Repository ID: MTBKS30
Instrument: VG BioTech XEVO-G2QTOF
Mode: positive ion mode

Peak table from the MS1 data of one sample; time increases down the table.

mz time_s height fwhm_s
224.161 474 1.2e2 7
142.123 474 1.2e2 4
169.975 474 1.2e2 7
504.294 474 2.6e2 3
487.275 474 2.5e2 6
327.196 476 2.9e2 5
125.097 477 8.2e2 6
275.609 477 4.5e2 4
297.121 477 4.0e2 4
489.314 477 2.6e2 6
1003.584 477 1.9e2 6
958.569 478 7.1e2 5
123.079 478 6.8e2 7
417.243 478 6.0e2 5
986.596 478 5.8e2 5
125.095 478 4.6e2 8
499.230 478 3.3e2 6
276.110 478 3.2e2 6
500.237 478 3.0e2 4
982.504 478 2.6e2 5
157.102 478 1.6e2 6
258.634 479 4.2e2 7
489.297 479 2.8e2 8
493.242 479 1.3e2 8
437.275 480 3.8e2 6
170.095 480 1.6e2 4
130.049 481 1.4e2 7
113.015 482 1.8e2 5
624.280 482 1.4e2 3
163.036 482 1.4e2 11
423.292 482 1.2e2 9
514.316 482 2.8e2 9
153.125 482 1.3e2 4
111.521 483 3.1e2 8
213.181 483 2.0e2 3
452.257 483 1.7e2 3
497.276 483 1.3e2 6
163.040 483 1.2e2 3
90.506 484 4.2e2 3
472.302 484 2.0e2 3
148.059 484 1.5e2 4
141.983 484 1.9e2 3
509.214 484 1.7e2 4
129.128 484 2.2e2 4
223.991 484 1.4e2 3
139.987 484 3.2e2 5
281.248 485 4.0e2 7
253.216 485 1.2e2 1
169.089 485 2.9e2 1
91.503 485 1.6e2 5
516.329 485 2.8e2 2
110.020 485 2.6e2 11
509.242 485 2.2e2 3
224.162 485 1.3e2 2
451.238 486 3.4e2 4
102.033 486 1.4e2 1
251.198 486 2.0e2 2
523.208 486 4.5e2 3
265.161 486 4.3e2 3
432.232 487 1.9e2 4
295.228 487 1.4e2 5
431.219 487 7.3e2 4
500.343 487 4.8e2 5
413.208 487 2.1e2 2
472.304 488 6.3e2 5
500.337 488 4.2e2 7
413.216 488 1.7e2 4
149.931 488 1.3e2 8
493.237 488 3.8e2 3
269.189 488 3.6e2 3
469.256 488 2.0e2 3
488.294 488 1.6e2 2
454.279 488 1.4e2 6
182.961 489 1.8e2 3
279.227 489 1.2e2 3
401.240 489 1.2e2 2
435.256 489 6.6e2 2
451.243 489 5.4e2 2
267.171 489 4.1e2 3
500.324 489 2.7e2 4
498.333 489 2.7e2 5
471.285 489 2.4e2 2
473.302 489 1.7e2 2
186.954 489 1.6e2 2
199.170 489 1.6e2 2
419.254 489 5.3e2 3
186.982 489 1.9e2 6
501.342 489 1.2e2 7
265.160 490 5.5e2 2
491.222 490 4.9e2 5
438.269 490 3.3e2 3
266.162 490 1.8e2 2
190.959 490 1.4e2 5
149.986 490 1.4e2 3
283.171 490 7.5e2 5
470.287 490 5.3e2 3
493.229 490 3.7e2 2
90.504 490 2.5e2 7
401.252 490 2.1e2 1
498.321 490 4.8e2 7
139.987 490 3.1e2 2
407.228 490 2.5e2 4
487.299 490 2.3e2 3
514.317 491 6.8e2 5
471.279 491 2.2e2 5
508.216 491 1.3e2 4
267.177 491 3.7e2 3
158.002 491 1.8e2 4
539.326 491 1.4e2 4
469.269 491 4.5e2 3
470.278 491 2.3e2 4
525.250 493 2.7e2 3
90.509 493 1.4e2 3
121.065 493 1.2e2 6
148.062 493 1.2e2 4
223.989 493 2.5e2 6
91.503 493 1.8e2 5
415.215 493 2.3e2 4
295.205 493 1.8e2 1
608.289 493 1.7e2 4
182.983 493 1.4e2 3
425.309 493 1.2e2 1
449.226 494 2.6e2 2
188.956 494 1.4e2 5
297.240 494 1.9e2 3
491.226 494 1.6e2 4
267.173 494 3.0e2 2
281.247 494 3.3e2 6
171.097 494 1.6e2 2
283.176 494 1.4e2 1
519.348 494 1.4e2 2
454.261 494 1.3e2 2
113.017 495 2.2e2 3
455.271 495 1.7e2 6
131.533 495 1.6e2 2
163.042 495 1.4e2 10
483.235 495 3.4e2 2
224.167 495 2.4e2 5
453.277 495 1.5e2 1
417.247 495 1.3e2 2
511.249 495 3.8e2 1
285.181 495 2.8e2 1
186.980 495 1.8e2 7
148.058 495 1.2e2 1
491.208 495 1.2e2 2
110.019 495 2.6e2 2
453.255 495 1.9e2 2
419.262 495 1.7e2 2
286.187 495 1.5e2 2
141.982 495 1.4e2 3
251.198 495 1.3e2 2
437.259 496 1.9e2 2
186.957 496 1.6e2 2
490.315 496 3.3e2 3
140.995 496 1.2e2 2
171.100 496 2.7e2 2
295.225 496 2.2e2 2
111.116 496 2.2e2 1
227.200 496 1.7e2 1
441.298 496 1.4e2 2
511.240 497 3.4e2 4
130.050 497 2.0e2 2
511.254 497 2.5e2 2
453.271 497 1.4e2 1
285.191 497 3.0e2 1
135.116 497 1.9e2 2
199.171 497 1.6e2 1
186.979 497 2.2e2 3
455.278 497 2.1e2 3
265.158 497 2.0e2 2
293.211 497 1.4e2 1
267.173 497 3.5e2 1
518.356 497 2.7e2 2
281.241 497 1.5e2 1
111.118 498 2.2e2 3
437.251 498 1.8e2 2
199.167 498 2.6e2 2
112.518 498 2.4e2 2
158.962 498 2.1e2 1
113.020 498 1.3e2 3
94.546 498 1.2e2 2
195.992 498 1.4e2 13
190.956 499 2.0e2 5
111.521 499 3.1e2 5
437.275 499 2.5e2 1
500.345 499 1.4e2 5
405.284 499 2.5e2 1
419.261 499 2.4e2 3
94.044 499 2.3e2 1
420.256 499 1.6e2 1
148.062 499 1.4e2 2
153.128 499 1.3e2 4
158.960 500 3.3e2 5
147.927 500 1.2e2 2
163.038 500 1.8e2 3
441.294 500 1.2e2 4
156.991 500 1.8e2 4
91.504 500 1.3e2 4
168.001 500 1.2e2 4
211.167 500 1.2e2 1
437.265 501 2.5e2 4
158.005 501 1.3e2 2
149.929 501 1.6e2 1
153.125 501 1.6e2 3
438.271 501 1.4e2 2
493.237 501 1.8e2 2
423.289 501 1.5e2 5
169.084 501 2.7e2 2
141.984 501 2.4e2 6
142.123 501 1.5e2 8
243.206 501 1.5e2 3
147.931 501 1.4e2 3
443.323 502 2.1e2 4
261.220 503 4.7e2 4
715.333 503 3.9e2 4
497.310 503 3.7e2 4
453.259 503 3.6e2 5
488.308 503 3.0e2 3
449.233 503 2.1e2 3
716.347 503 1.9e2 3
140.997 503 1.4e2 6
169.975 503 1.3e2 3
188.956 503 1.3e2 3
659.367 504 2.5e2 4
677.389 504 1.5e2 4
335.199 504 1.4e2 8
694.390 504 1.3e2 3
367.651 504 2.1e2 4
151.036 504 1.8e2 4
350.177 504 1.7e2 3
267.174 504 4.4e2 5
443.314 504 2.0e2 5
224.165 504 1.8e2 3
160.098 504 1.6e2 4
368.142 504 1.6e2 3
176.092 504 1.5e2 4
367.152 505 5.8e2 5
130.049 505 1.7e2 5
186.982 505 1.3e2 4
297.248 505 2.4e2 2
516.345 505 1.3e2 2
608.280 505 1.3e2 2
111.520 505 3.3e2 2
453.266 506 3.0e2 2
265.160 506 1.4e2 2
516.333 506 1.8e2 6
184.985 506 6.3e2 2
110.022 506 1.5e2 3
488.300 506 1.5e2 1
297.245 507 2.1e2 7
251.199 507 1.4e2 2
199.168 507 1.4e2 1
91.502 507 1.4e2 4
188.955 507 1.3e2 3
177.056 507 1.4e2 1
190.959 507 1.4e2 2
195.171 507 1.3e2 1
139.984 508 2.2e2 2
223.985 508 1.5e2 4
131.533 508 1.3e2 1
435.258 508 4.4e2 3
491.224 508 2.5e2 1
169.085 508 2.2e2 6
147.928 508 1.5e2 1
140.993 508 1.4e2 2
163.039 508 1.4e2 3
213.185 508 1.2e2 3
476.275 508 5.2e2 3
498.330 508 4.7e2 3
453.270 508 2.5e2 2
499.320 508 2.1e2 1
199.170 508 1.7e2 2
436.256 508 1.7e2 3
181.121 508 1.5e2 1
417.245 508 6.3e2 3
297.240 508 2.0e2 1
435.242 509 2.1e2 2
121.065 509 1.6e2 3
195.997 509 1.2e2 6
181.124 509 1.6e2 2
279.234 509 3.2e2 10
147.931 509 1.4e2 7
130.048 509 1.3e2 3
281.251 509 2.6e2 4
451.248 509 2.2e2 2
227.199 510 3.3e2 2
186.979 510 2.8e2 4
484.311 510 1.3e2 3
493.270 510 1.3e2 6
184.984 510 4.0e2 3
90.505 510 3.9e2 1
499.327 510 2.3e2 4
267.177 510 4.1e2 6
437.257 510 2.0e2 2
213.149 511 3.1e2 4
279.228 511 3.0e2 6
335.195 511 2.0e2 2
437.277 511 2.0e2 4
149.931 511 1.9e2 3
498.321 511 6.1e2 5
470.293 511 3.8e2 4
181.120 511 1.4e2 4
455.279 512 2.8e2 5
112.519 512 1.6e2 5
564.400 513 2.0e2 4
171.150 513 1.4e2 5
123.080 513 1.4e2 5
492.281 513 1.3e2 4
195.994 513 1.2e2 3
297.250 513 1.4e2 4
158.000 513 1.2e2 5
158.961 514 2.8e2 4
452.249 514 1.4e2 6
156.991 514 1.9e2 5
102.035 514 1.3e2 3
110.020 514 2.3e2 4
186.984 514 1.7e2 4
104.109 514 1.2e2 1
281.245 514 2.4e2 5
148.057 514 1.3e2 2
213.185 514 1.3e2 3
267.172 515 2.5e2 2
90.503 515 3.0e2 2
141.983 515 2.4e2 1
453.272 515 1.2e2 3
498.309 515 1.6e2 1
160.098 515 1.2e2 2
224.162 515 2.1e2 2
188.959 515 2.0e2 1
142.120 515 1.5e2 1
279.237 516 2.5e2 2
91.503 516 1.9e2 1
335.199 516 1.4e2 3
176.091 516 1.3e2 5
353.207 516 1.8e2 1
143.957 516 1.3e2 3
223.992 516 2.0e2 1
169.086 517 3.6e2 2
163.040 517 1.9e2 3
130.964 517 1.2e2 2
297.245 517 2.6e2 2
297.241 517 1.6e2 2
151.033 517 1.6e2 2
224.165 517 1.4e2 2
281.242 518 1.9e2 2
73.530 518 1.2e2 1
437.285 518 1.2e2 1
279.235 518 2.5e2 3
142.121 518 1.7e2 3
149.932 518 1.5e2 1
188.959 518 1.5e2 2
112.519 518 1.7e2 5
190.953 518 1.3e2 2
293.204 518 1.3e2 3
223.990 518 1.2e2 1
184.985 519 5.2e2 8
293.210 519 3.0e2 1
113.017 519 2.2e2 1
130.048 519 2.1e2 1
151.036 519 1.4e2 3
251.197 519 1.4e2 3
281.246 519 1.3e2 1
500.332 520 3.0e2 2
91.503 520 2.1e2 4
153.128 520 1.9e2 2
439.285 520 1.4e2 2
267.172 520 2.5e2 7
518.331 520 3.1e2 2
279.231 520 3.0e2 10
158.957 520 2.1e2 3
493.246 520 1.9e2 3
335.190 520 1.3e2 1
493.228 520 4.6e2 4
158.960 520 3.1e2 7
109.101 520 1.2e2 2
455.287 521 1.2e2 5
518.321 521 2.2e2 4
472.304 521 5.6e2 5
494.235 521 2.3e2 4
182.962 521 2.1e2 5
130.051 521 1.4e2 4
147.929 522 1.5e2 3
111.521 523 3.7e2 3
500.338 523 3.2e2 9
169.086 523 2.2e2 3
140.995 523 2.1e2 3
281.244 523 1.6e2 4
128.105 523 1.5e2 3
156.989 524 1.2e2 8
472.317 524 2.0e2 4
190.956 524 1.8e2 4
163.039 524 1.7e2 5
112.518 524 2.6e2 4
279.240 524 1.4e2 3
148.058 524 1.2e2 3
147.933 524 1.2e2 4
224.167 525 1.8e2 3
281.252 525 1.3e2 1
297.248 525 1.5e2 4
94.045 525 2.1e2 8
